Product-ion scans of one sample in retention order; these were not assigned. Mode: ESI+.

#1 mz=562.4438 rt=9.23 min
m/z	intensidade
90.9758	4
135.0061	5
141.0931	8
158.9665	9
200.9261	5
204.8941	6
213.1728	5
226.9493	25
272.2802	4
282.2877	17
297.8291	7
300.7933	6
310.3141	17
315.1884	8
337.1060	10
346.9020	4
350.8074	8
360.2740	6
375.7027	5
379.8986	5
388.8683	4
436.9634	4
456.0476	6
472.7405	7
493.8333	5
515.3157	8
542.3752	7
548.3531	7
559.3041	11
559.3339	10
559.3867	16
559.4687	100
559.5214	30
560.3819	13
560.4747	53
560.5251	10

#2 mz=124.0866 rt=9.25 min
m/z	intensidade
83.0593	3
124.0876	100

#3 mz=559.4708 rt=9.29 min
m/z	intensidade
80.9482	1
90.9752	1
125.0954	1
158.9664	1
184.2136	1
184.8893	1
216.9194	1
226.9521	2
252.9649	1
255.1193	1
265.9716	1
266.2840	1
284.2870	1
285.8142	1
293.2055	1
302.3169	1
321.2523	1
352.8041	1
442.8748	1
488.9324	1
516.8798	1
518.9770	1
520.5087	1
532.5901	1
538.5258	4
539.5258	2
540.4593	1
540.5348	1
546.7032	1
552.6502	1
554.2472	1
556.4246	1
556.5349	9
557.4426	1
557.5273	2
559.4707	100

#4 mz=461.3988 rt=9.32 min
m/z	intensidade
90.9754	39
158.9634	37
161.0187	6
179.9962	4
207.0079	6
208.9102	7
224.9601	6
226.9505	69
227.9563	6
236.9888	7
282.2621	5
285.1359	4
299.2559	4
342.7851	7
344.7821	5
363.1570	4
385.1560	6
388.1307	8
394.1707	5
413.9791	5
415.7847	7
429.2081	5
431.2839	5
443.2106	6
458.3594	10
459.1833	7
459.2115	6
461.3969	100

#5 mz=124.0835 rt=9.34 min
m/z	intensidade
83.0594	81
98.0224	100
101.9295	56
115.9659	47
122.0093	81

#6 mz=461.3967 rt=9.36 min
m/z	intensidade
90.9777	10
121.1029	1
123.8364	1
130.0030	1
138.0643	1
141.0513	1
158.9662	11
159.9721	1
191.0012	1
222.9786	1
223.9525	1
224.0538	1
225.7871	1
226.9513	22
227.9474	1
262.8523	1
282.8203	1
293.9869	1
295.1146	1
301.1389	1
316.1657	1
322.9713	1
323.0938	1
325.2868	2
345.9059	1
350.8982	1
350.9670	1
386.1358	1
452.1843	1
452.7765	2
458.2727	1
459.2043	2
459.2578	2
459.2918	1
459.4162	1
461.3965	100

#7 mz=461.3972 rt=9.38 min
m/z	intensidade
90.9760	11
106.9523	1
107.9546	2
123.0430	1
124.1006	1
141.9734	2
153.0702	2
158.9647	4
161.0189	1
184.8675	1
203.0501	1
226.2629	1
226.9528	19
227.9542	1
228.9518	1
237.0782	1
248.9201	1
254.8749	1
263.9736	1
307.8948	1
326.9053	1
330.2430	1
331.9979	1
336.1476	1
337.0294	1
357.2068	1
375.8771	1
399.6957	2
400.9503	1
409.0055	2
418.9897	2
430.3910	1
443.0532	1
459.2414	2
459.3174	1
461.3959	100

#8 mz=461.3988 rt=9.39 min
m/z	intensidade
90.9750	8
104.9987	1
107.9699	1
108.9844	1
125.1302	1
132.9869	2
158.9432	1
158.9646	10
166.0220	1
176.9654	1
197.0315	1
223.9610	1
226.9535	17
227.9626	2
228.9561	1
237.1061	1
250.8546	1
259.1109	1
263.9586	1
268.9668	1
279.0406	1
290.9605	1
294.0995	1
296.9591	1
346.7681	1
370.8543	1
391.3415	1
395.1706	2
396.9388	1
421.6741	1
455.9724	1
458.3511	1
458.3854	1
459.2867	2
459.3279	1
461.3975	100

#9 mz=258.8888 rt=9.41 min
m/z	intensidade
90.9756	100
103.0940	7
190.0155	8
190.9083	9
191.1363	11
193.8819	7
242.0474	6
257.0999	5
257.2243	5

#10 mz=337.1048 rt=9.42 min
m/z	intensidade
114.0927	4
124.1083	3
132.0173	3
139.1133	4
154.9897	3
169.0299	3
177.0942	2
183.0895	3
190.9064	4
202.9914	4
219.2069	3
248.0954	3
249.1583	4
255.0917	3
259.1192	3
269.0726	3
270.9601	2
275.0664	5
296.1594	4
302.2944	4
335.1762	4
335.2639	4
337.1086	100

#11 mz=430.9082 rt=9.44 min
m/z	intensidade
90.9738	10
123.1187	6
124.0883	7
137.0959	8
149.0959	5
158.9377	5
158.9661	11
163.1149	5
165.0205	6
165.0900	15
169.0342	7
177.0912	9
184.8862	7
208.9180	12
226.9524	100
227.0312	7
227.9465	7
239.1625	6
244.2135	7
249.2321	5
257.1979	6
258.8932	6
260.8892	9
271.9854	6
296.8945	5
302.8221	5
343.1147	5
357.1651	12
362.1915	7
369.3527	10
373.2461	5
415.0249	8
428.3439	5
429.2828	19
429.3263	7
429.3666	14

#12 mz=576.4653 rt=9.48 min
m/z	intensidade
107.9679	2
108.9856	2
135.9722	2
158.9704	2
195.9701	2
200.9582	3
216.9233	3
247.2322	2
252.9637	2
257.1677	4
259.9162	2
262.2541	2
311.8931	4
344.9792	2
391.8913	2
401.1581	2
404.8907	2
416.7577	2
421.7938	2
461.8794	4
474.3542	3
488.7929	2
492.0756	2
517.3549	2
525.7626	2
534.4908	2
537.3591	2
555.5352	3
565.8937	4
573.3679	3
573.4713	2
573.5175	5
574.0482	3
574.3649	4
574.8806	2
576.4603	100

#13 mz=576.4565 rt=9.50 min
m/z	intensidade
90.9759	11
98.0187	5
146.9979	5
156.9913	6
158.9614	4
174.9438	4
186.0763	5
216.9141	5
219.1364	4
226.9742	4
293.1955	4
320.8567	4
321.1781	4
321.2373	5
334.2365	7
335.2287	4
336.9232	8
337.1015	7
359.0484	4
369.2966	5
370.0667	4
408.9583	6
424.9853	4
437.1871	4
437.8791	4
446.9780	4
452.3599	5
484.9059	4
497.9481	5
501.4464	5
536.2612	4
558.5345	5
573.4951	10
574.5277	11
574.8764	4
576.4641	100

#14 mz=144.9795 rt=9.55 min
m/z	intensidade
121.9661	100
123.9620	3
131.9625	11
144.9824	17

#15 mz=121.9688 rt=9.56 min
m/z	intensidade
80.9371	5
121.9662	100

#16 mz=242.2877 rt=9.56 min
m/z	intensidade
85.1036	4
107.9667	11
151.9859	4
162.9114	4
242.2855	100

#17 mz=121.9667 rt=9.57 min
m/z	intensidade
121.0584	4
121.0750	3
121.1001	3
121.9668	100
122.0727	8
122.0964	11

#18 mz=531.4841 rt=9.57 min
m/z	intensidade
90.9762	30
121.0994	5
122.0982	5
133.0951	4
145.1040	6
158.9625	18
169.1070	5
176.9738	5
184.8727	4
190.8968	4
204.9251	5
226.9520	73
227.9555	4
228.0410	5
228.9509	6
263.1829	5
284.8162	7
285.2928	4
293.0275	8
294.9463	7
296.8965	4
298.3460	5
320.8686	4
324.9022	4
337.0867	6
362.9319	8
446.9666	4
464.8860	4
475.2899	6
475.3765	6
486.9697	6
488.9871	4
528.4272	5
528.4938	4
529.3629	5
531.4880	100

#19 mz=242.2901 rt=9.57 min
m/z	intensidade
121.0472	72
127.1438	100
184.8736	79
201.1246	79
203.1330	93

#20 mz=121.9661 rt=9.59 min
m/z	intensidade
83.0592	9
121.9668	100

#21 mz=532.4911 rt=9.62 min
m/z	intensidade
90.9768	33
107.9671	5
123.0407	6
125.1291	5
158.9642	31
158.9879	8
172.9837	5
183.1186	6
190.9957	5
202.9018	8
226.9236	8
226.9521	100
227.9507	6
231.0686	5
231.9922	5
243.9420	6
262.9482	9
270.9367	5
282.2776	5
284.7964	7
297.0687	5
298.8685	6
300.3432	5
313.2704	5
319.8895	6
327.9464	5
362.9445	5
444.3843	9
476.2097	5
489.1798	6
489.4175	8
519.0377	5
529.4098	9
530.3245	6
530.3577	6
532.4881	76

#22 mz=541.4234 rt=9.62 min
m/z	intensidade
87.9747	9
107.9700	8
123.0023	6
136.0809	7
146.1052	7
158.9681	8
171.1009	9
197.0663	6
200.9497	19
204.9843	7
226.9336	7
227.1996	8
238.9089	8
256.9122	7
262.8787	6
282.2690	7
283.2889	8
287.1982	20
289.2170	8
299.1652	11
299.1974	22
337.9171	12
376.9292	8
404.9158	6
409.4657	6
494.3357	6
496.9048	14
499.9888	6
503.3771	6
510.2923	6
522.5566	7
525.2454	6
539.2928	9
539.4014	6
539.5296	9
541.4235	100

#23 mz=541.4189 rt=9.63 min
m/z	intensidade
82.9459	6
109.1009	6
157.0054	6
186.9984	5
200.9529	5
202.9583	4
216.9191	4
226.9489	6
230.1389	4
258.9972	4
264.2701	3
268.8456	3
268.9613	4
285.2785	4
287.2013	28
288.1996	10
299.1969	48
300.2017	11
304.9592	4
308.9026	6
310.1191	4
335.2605	5
341.0601	4
357.1519	4
371.1804	4
373.1292	8
375.0255	5
404.9815	6
451.7979	4
453.8053	4
499.2705	6
523.2466	6
538.5474	4
539.4644	5
539.8531	5
541.4227	100

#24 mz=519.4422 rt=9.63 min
m/z	intensidade
80.9507	7
90.9730	4
108.0137	5
120.9886	5
176.0452	5
185.1505	5
189.9648	4
190.9027	6
216.9219	12
226.9531	22
250.1175	3
258.9598	4
265.2146	6
266.2851	5
266.8436	3
271.3211	8
277.2175	8
280.2705	5
280.9640	8
283.1251	8
298.9864	4
305.9067	4
315.9662	4
318.2167	4
327.8155	5
352.0084	5
379.2044	5
399.0140	4
405.2407	4
473.8268	4
476.0223	4
476.3362	4
501.4567	4
516.3643	8
517.3420	6
519.4377	100

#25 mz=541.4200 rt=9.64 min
m/z	intensidade
90.9798	2
95.0844	4
132.9902	2
138.0648	2
175.0362	2
198.9528	3
200.9521	4
201.9551	4
205.1031	2
206.8985	2
218.9163	4
226.9482	4
227.9634	2
256.2715	2
268.8175	2
283.2751	3
287.1948	14
288.1889	4
299.1970	24
300.1933	4
306.8868	2
311.8351	2
331.9419	2
336.9410	3
339.1508	2
399.2970	3
401.1274	2
404.9864	2
499.9029	3
511.1812	3
515.3112	2
523.3918	2
539.2459	2
539.3100	3
539.4166	2
541.4186	100

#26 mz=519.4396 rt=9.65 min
m/z	intensidade
80.9487	13
85.1017	5
87.0461	5
95.0884	5
132.9869	6
152.0035	5
184.8907	6
191.9067	7
216.9276	23
226.9487	9
270.3155	6
281.2945	5
298.3507	6
315.0023	6
323.1174	4
334.3546	4
336.9352	4
354.0497	5
373.2028	6
379.3172	4
381.3442	6
400.9830	4
411.9723	4
450.3202	6
452.1763	5
453.1963	6
463.3013	5
476.0440	5
477.1838	4
481.1544	4
493.7640	5
516.2857	5
516.3561	9
517.3315	9
517.4232	9
519.4406	100

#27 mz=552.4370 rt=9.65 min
m/z	intensidade
134.1125	2
157.1015	3
158.9684	3
216.9294	3
284.2976	2
298.3499	12
420.2547	2
460.3623	3
550.5155	5
550.6284	100

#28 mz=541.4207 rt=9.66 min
m/z	intensidade
123.0401	4
158.9633	3
162.9065	3
183.9107	4
191.0157	4
200.9570	7
205.0376	4
208.8926	4
209.1169	4
215.0058	4
216.9181	7
226.9531	4
240.9628	4
268.9778	4
282.2802	4
283.2836	6
287.1245	3
287.1952	19
299.2018	31
300.1933	7
301.2004	8
304.9621	3
313.1620	4
336.3600	3
336.9287	7
338.1264	4
372.9762	3
402.9419	3
472.1971	4
473.1653	7
485.0178	5
520.4991	7
521.4301	4
538.1932	4
539.2777	5
541.4213	100

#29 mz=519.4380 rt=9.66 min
m/z	intensidade
82.9473	6
120.9881	7
158.9600	7
188.8913	7
191.0199	9
200.9316	6
215.0298	6
216.9236	36
226.9506	26
229.0072	7
242.9101	6
252.9658	10
258.9040	6
258.9692	7
264.2649	6
270.3182	14
277.2205	8
284.0084	5
301.1920	7
314.0144	7
317.2182	6
344.2208	5
347.9434	5
349.1654	6
351.1324	6
368.9357	5
392.0907	7
396.0130	7
448.9283	5
450.9919	6
454.9383	6
516.2828	6
516.3597	13
516.5008	5
517.4852	10
519.4362	100

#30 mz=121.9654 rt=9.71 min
m/z	intensidade
121.0659	8
121.9449	9
121.9661	100
122.0611	12
122.0979	29

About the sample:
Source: Homo sapiens
Acquired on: impact
Preparation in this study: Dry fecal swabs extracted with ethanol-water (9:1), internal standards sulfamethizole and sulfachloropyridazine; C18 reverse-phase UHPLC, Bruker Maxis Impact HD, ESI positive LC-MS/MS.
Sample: clinical group: healthy; material: feces; time: day 18; extract: ethanol-water (9:1); method: C18 reverse phase, ESI positive, Maxis Impact HD
Dataset: Malawi Legume Study
Tags: Stool, metabolomics
